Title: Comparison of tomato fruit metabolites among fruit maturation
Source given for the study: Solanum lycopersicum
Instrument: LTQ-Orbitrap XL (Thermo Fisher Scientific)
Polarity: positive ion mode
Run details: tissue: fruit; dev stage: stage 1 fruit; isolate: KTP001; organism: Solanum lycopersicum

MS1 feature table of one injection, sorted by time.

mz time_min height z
257.138 37.37 3.4e4 -
235.185 37.50 6.7e4 -
235.176 37.50 6.6e4 -
578.015 37.50 3.4e4 -
577.869 37.53 3.8e4 -
577.989 37.53 3.3e4 -
578.165 37.56 3.9e4 -
255.123 37.56 3.4e4 -
577.975 37.59 4.0e4 -
577.893 37.59 3.8e4 -
577.775 37.72 3.3e4 -
577.927 37.75 4.0e4 -
577.835 37.75 3.3e4 -
327.098 37.81 6.4e4 -
199.308 37.84 8.2e4 -
157.086 37.84 5.3e4 -
316.284 37.84 4.2e4 -
110.020 37.84 3.4e4 -
304.175 37.84 3.4e4 -
577.731 37.84 3.1e4 -
199.305 37.87 5.9e4 -
577.954 37.87 4.6e4 -
577.902 37.87 3.5e4 -
577.852 37.87 3.2e4 -
102.093 37.87 3.1e4 -
327.085 37.97 5.7e4 -
235.175 37.97 5.3e4 -
378.044 37.97 4.2e4 -
199.309 38.03 5.5e4 -
583.255 38.16 3.5e4 -
578.199 38.22 3.8e4 -
179.107 38.32 4.1e4 -
578.125 38.32 3.3e4 -
578.112 38.32 3.3e4 -
235.184 38.38 6.5e4 -
578.330 38.38 3.1e4 -
578.348 38.41 3.8e4 -
327.079 38.44 5.9e4 -
578.169 38.47 3.3e4 -
235.169 38.47 3.2e4 -
199.308 38.66 7.9e4 -
327.070 38.66 7.0e4 -
141.091 38.66 6.3e4 -
578.321 38.66 4.2e4 -
578.203 38.66 3.6e4 -
578.432 38.73 3.5e4 -
578.472 38.76 4.4e4 -
578.495 38.76 3.7e4 -
199.304 38.79 5.4e4 -
327.058 38.82 4.5e4 -
578.220 38.82 3.5e4 -
252.232 38.95 4.2e4 -
578.068 38.95 4.1e4 -
327.065 39.01 5.7e4 -
327.073 39.07 5.3e4 -
235.174 39.10 4.7e4 -
195.088 39.13 2.3e5 -
199.308 39.13 7.3e4 -
578.355 39.13 3.5e4 -
174.128 39.13 3.1e4 -
118.086 39.17 3.6e4 -
578.278 39.17 3.5e4 -
578.411 39.20 3.2e4 -
267.159 39.23 3.8e4 -
199.310 39.26 6.5e4 -
578.507 39.26 3.4e4 -
578.486 39.26 3.1e4 -
235.169 39.32 3.3e4 -
199.312 39.39 5.9e4 -
327.062 39.39 4.4e4 -
811.418 39.42 5.5e4 -
578.344 39.48 3.4e4 -
227.201 39.51 6.8e4 1
327.080 39.54 4.1e4 -
578.445 39.54 3.2e4 -
199.312 39.58 6.9e4 -
578.253 39.58 4.8e4 -
578.354 39.67 4.3e4 -
130.008 39.70 4.6e4 -
327.065 39.77 5.2e4 -
443.300 39.77 4.5e4 -
578.367 39.83 3.7e4 -
327.077 39.89 5.5e4 -
235.184 39.92 1.1e5 -
378.043 39.92 3.3e4 -
213.149 39.96 1.9e5 -
181.122 39.96 1.4e5 1
113.133 40.02 7.5e4 -
199.313 40.02 7.0e4 -
578.073 40.05 4.1e4 -
130.526 40.05 3.5e4 -
577.979 40.08 3.6e4 -
578.116 40.11 3.8e4 -
578.157 40.11 3.3e4 -
578.049 40.11 3.2e4 -
578.087 40.21 3.4e4 -
235.175 40.24 6.0e4 -
327.082 40.24 5.4e4 -
577.918 40.30 4.4e4 -
577.967 40.30 3.8e4 -
578.020 40.30 3.2e4 -
460.269 40.33 2.3e5 1
415.211 40.33 1.9e5 1
235.173 40.33 4.4e4 -
103.095 40.36 1.0e5 -
432.238 40.36 1.0e5 1
577.853 40.36 4.5e4 -
577.776 40.36 4.4e4 -
241.143 40.36 3.9e4 -
190.055 40.36 3.4e4 -
577.811 40.36 3.2e4 -
190.063 40.36 3.2e4 -
491.300 40.45 5.0e4 -
327.090 40.45 5.0e4 -
577.998 40.45 4.3e4 -
199.307 40.48 6.4e4 -
577.864 40.48 3.7e4 -
327.097 40.58 4.5e4 -
268.227 40.61 4.0e4 -
327.113 40.64 3.4e4 -
577.951 40.67 3.5e4 -
201.008 40.70 5.0e4 -
106.086 40.70 4.5e4 -
578.063 40.70 3.4e4 -
577.967 40.73 3.4e4 3
578.259 40.80 3.9e4 -
578.288 40.83 3.4e4 -
235.184 40.86 7.7e4 -
199.313 40.86 5.9e4 -
256.227 40.89 4.1e4 -
578.036 40.98 3.4e4 -
578.156 40.98 3.3e4 -
578.225 41.01 4.0e4 -
578.165 41.01 3.7e4 -
578.068 41.05 3.2e4 -
578.143 41.08 3.4e4 -
578.176 41.11 3.4e4 -
577.964 41.24 3.1e4 -
199.311 41.27 7.6e4 -
327.081 41.27 6.5e4 -
110.060 41.27 3.6e4 -
268.227 41.30 3.5e4 -
578.021 41.30 3.2e4 -
811.418 41.33 5.2e4 -
213.112 41.33 3.7e4 -
110.020 41.36 3.8e4 -
378.212 41.36 3.2e4 -
235.176 41.39 6.6e4 -
199.306 41.43 3.9e4 -
327.093 41.49 5.3e4 -
199.309 41.52 7.6e4 -
327.086 41.55 6.2e4 -
578.148 41.55 3.6e4 -
578.067 41.58 3.1e4 -
406.243 41.62 3.1e4 -
199.313 41.68 5.8e4 -
327.080 41.68 4.9e4 -
578.195 41.68 3.2e4 -
132.004 41.71 8.1e4 -
327.075 41.71 8.0e4 -
577.994 41.71 3.2e4 -
818.412 41.74 3.1e4 -
123.080 41.84 1.4e5 -
578.002 41.87 3.9e4 -
577.960 41.90 3.4e4 -
578.056 41.93 3.1e4 -
327.085 42.00 6.2e4 -
199.313 42.03 7.0e4 -
327.093 42.06 5.8e4 -
327.078 42.22 5.2e4 -
577.811 42.22 3.3e4 -
235.175 42.28 5.1e4 -
327.073 42.28 3.7e4 -
577.731 42.28 3.3e4 -
327.088 42.31 6.4e4 -
577.520 42.31 4.0e4 -
577.580 42.31 3.7e4 -
199.310 42.34 7.2e4 -
577.682 42.41 5.1e4 -
235.184 42.47 9.4e4 -
102.093 42.47 4.3e4 -
378.044 42.47 3.9e4 -
235.176 42.50 7.0e4 -
577.629 42.50 4.0e4 -
577.661 42.50 3.6e4 -
376.046 42.50 3.1e4 -
199.312 42.60 7.7e4 -
518.324 42.60 4.3e4 -
327.102 42.60 3.3e4 -
223.064 42.63 3.5e4 -
235.170 42.66 3.7e4 -
577.755 42.69 4.4e4 -
577.826 42.69 4.3e4 -
327.091 42.72 5.4e4 -
577.764 42.72 3.7e4 -
278.248 42.72 3.1e4 -
489.285 42.75 2.3e5 1
577.973 42.85 3.4e4 -
578.021 42.85 3.3e4 -
524.322 42.91 4.1e4 -
577.930 42.98 4.2e4 -
392.288 42.98 3.9e4 -
577.894 42.98 3.8e4 3
327.124 43.04 5.8e4 -
578.183 43.04 3.2e4 -
578.054 43.10 3.2e4 -
578.234 43.20 3.1e4 -
278.248 43.23 4.0e4 -
302.305 43.26 4.5e4 -
577.921 43.36 4.1e4 -
167.107 43.39 3.8e4 -
577.781 43.39 3.4e4 -
327.111 43.39 3.1e4 -
235.175 43.42 7.4e4 -
518.324 43.42 3.1e4 -
577.949 43.45 3.9e4 -
235.186 43.48 5.7e4 -
578.072 43.52 3.4e4 -
577.830 43.55 4.0e4 -
578.088 43.61 4.9e4 -
577.792 43.67 3.5e4 -
577.899 43.67 3.3e4 -
577.854 43.71 3.1e4 -
577.769 43.74 3.1e4 -
327.077 43.77 5.5e4 -
577.926 43.80 3.9e4 -
327.098 43.99 3.7e4 -
578.064 44.02 3.2e4 -
578.016 44.05 3.4e4 -
327.089 44.08 5.0e4 -
235.170 44.12 3.4e4 -
578.154 44.15 3.9e4 -
199.311 44.18 7.7e4 -
578.203 44.18 4.2e4 -
578.052 44.18 3.8e4 -
200.201 44.27 1.5e5 -
478.293 44.27 9.2e4 1
280.263 44.30 9.2e4 1
811.418 44.34 5.8e4 -
578.121 44.37 3.6e4 -
577.870 44.43 3.3e4 -
327.130 44.46 4.3e4 -
578.107 44.46 3.9e4 -
199.310 44.52 6.5e4 -
577.837 44.52 3.2e4 -
577.970 44.56 4.3e4 -
578.028 44.56 4.2e4 -
199.307 44.62 5.9e4 -
235.175 44.68 5.3e4 -
578.150 44.75 3.8e4 -
327.086 44.78 7.5e4 -
578.039 44.78 3.5e4 -
578.001 44.78 3.4e4 -
578.084 44.78 3.4e4 -
158.003 44.81 2.4e5 -
578.296 44.90 3.9e4 -
578.314 44.90 3.4e4 -
235.174 44.94 5.2e4 -
327.108 44.94 5.1e4 -
578.267 44.94 3.3e4 -
578.334 44.97 4.3e4 -
605.249 44.97 3.2e4 -
578.282 45.00 3.9e4 -
110.060 45.03 3.8e4 -
327.095 45.06 4.4e4 -
478.293 45.12 6.3e4 -
235.176 45.19 7.1e4 -
327.084 45.19 3.9e4 -
578.402 45.19 3.5e4 -
235.185 45.31 8.3e4 -
199.311 45.31 7.5e4 -
578.316 45.31 3.8e4 -
578.365 45.31 3.7e4 -
235.189 45.31 3.4e4 -
198.514 45.35 3.7e4 -
327.096 45.38 4.1e4 -
577.872 45.38 3.8e4 -
520.340 45.41 1.2e5 1
307.991 45.44 3.5e4 -
578.101 45.47 3.6e4 -
578.007 45.57 4.1e4 -
327.110 45.60 5.4e4 -
578.133 45.66 3.1e4 3
125.096 45.69 3.7e4 -
578.520 45.69 3.2e4 -
578.257 45.79 3.5e4 -
284.018 45.82 5.4e4 -
327.123 45.82 5.1e4 -
327.115 45.82 4.8e4 -
578.019 45.92 4.2e4 3
235.186 45.95 9.2e4 -
235.176 45.95 8.7e4 -
327.129 45.98 5.5e4 -
263.237 45.98 3.4e4 -
327.109 46.08 5.5e4 -
577.988 46.08 3.9e4 -
199.302 46.08 3.4e4 -
350.305 46.20 3.8e4 -
520.340 46.24 9.9e4 1
199.304 46.24 6.3e4 -
327.102 46.24 4.4e4 -
578.211 46.24 3.2e4 -
378.044 46.33 3.2e4 -
251.201 46.40 5.1e4 -
327.138 46.46 5.1e4 -
327.131 46.52 5.9e4 -
450.285 46.55 1.0e5 -
297.242 46.55 4.5e4 -
280.263 46.59 6.1e4 -
327.122 46.59 5.0e4 -
478.316 46.59 3.5e4 -
327.116 46.62 6.1e4 -
578.055 46.62 3.8e4 -
578.218 46.65 3.1e4 -
327.111 46.71 5.1e4 -
327.106 46.71 3.4e4 -
195.138 46.74 3.3e4 -
454.293 46.93 5.0e4 -
235.170 46.93 3.7e4 -
578.294 46.93 3.3e4 -
235.176 46.97 5.7e4 -
578.260 47.00 3.8e4 1
578.122 47.00 3.5e4 -
226.217 47.03 1.5e5 1
578.136 47.06 4.7e4 -
578.209 47.12 3.3e4 -
578.008 47.22 3.7e4 -
235.176 47.25 6.7e4 -
199.300 47.25 6.2e4 -
235.186 47.25 4.4e4 -
199.298 47.25 4.0e4 -
578.109 47.25 3.6e4 -
327.127 47.28 4.7e4 -
378.044 47.28 3.3e4 -
577.812 47.28 3.2e4 -
376.046 47.28 3.2e4 -
199.303 47.31 7.3e4 -
212.092 47.31 7.2e4 -
327.121 47.35 7.0e4 -
577.858 47.35 4.7e4 -
130.526 47.35 4.0e4 -
577.982 47.35 3.6e4 -
327.132 47.44 5.9e4 -
577.796 47.44 4.1e4 -
577.995 47.47 3.3e4 -
378.044 47.50 3.3e4 -
327.106 47.57 4.0e4 -
578.085 47.57 3.7e4 -
578.178 47.57 3.4e4 -
578.243 47.57 3.3e4 -
578.023 47.60 3.8e4 -
577.925 47.66 4.1e4 -
327.119 47.70 5.3e4 -
577.938 47.70 3.6e4 -
336.202 47.76 3.4e4 -
578.152 47.76 3.3e4 -
199.305 47.88 7.3e4 -
235.175 47.88 5.3e4 -
279.232 47.88 3.7e4 -
577.999 47.95 3.7e4 -
341.316 47.98 4.1e4 -
327.100 48.04 6.8e4 -
578.259 48.04 4.0e4 -
226.217 48.04 3.7e4 -
578.301 48.04 3.4e4 -
578.221 48.04 3.3e4 -
578.180 48.07 3.2e4 -
327.088 48.14 3.9e4 -
327.094 48.20 6.0e4 -
578.025 48.23 3.5e4 -
577.879 48.26 4.4e4 -
577.911 48.26 3.4e4 -
496.340 48.30 1.1e5 1
577.899 48.33 3.9e4 -
194.081 48.36 1.8e5 -
199.299 48.42 6.1e4 -
327.105 48.42 4.1e4 -
327.111 48.42 3.3e4 -
578.133 48.45 4.8e4 -
578.070 48.52 3.4e4 -
235.177 48.61 7.5e4 -
235.175 48.61 4.5e4 -
578.256 48.61 3.3e4 -
327.091 48.64 4.9e4 -
578.100 48.64 3.8e4 -
235.173 48.64 3.4e4 -
296.258 48.68 1.8e5 1
199.297 48.68 4.6e4 -
578.182 48.68 3.4e4 -
327.099 48.71 6.7e4 -
199.295 48.74 3.2e4 -
327.095 48.80 6.9e4 -
578.243 48.80 3.5e4 -
235.176 48.90 7.0e4 -
578.209 48.96 3.3e4 -
578.112 48.99 3.4e4 -
235.188 49.06 3.7e4 -
104.107 49.06 3.1e4 -
578.342 49.12 3.2e4 -
130.526 49.15 3.3e4 -
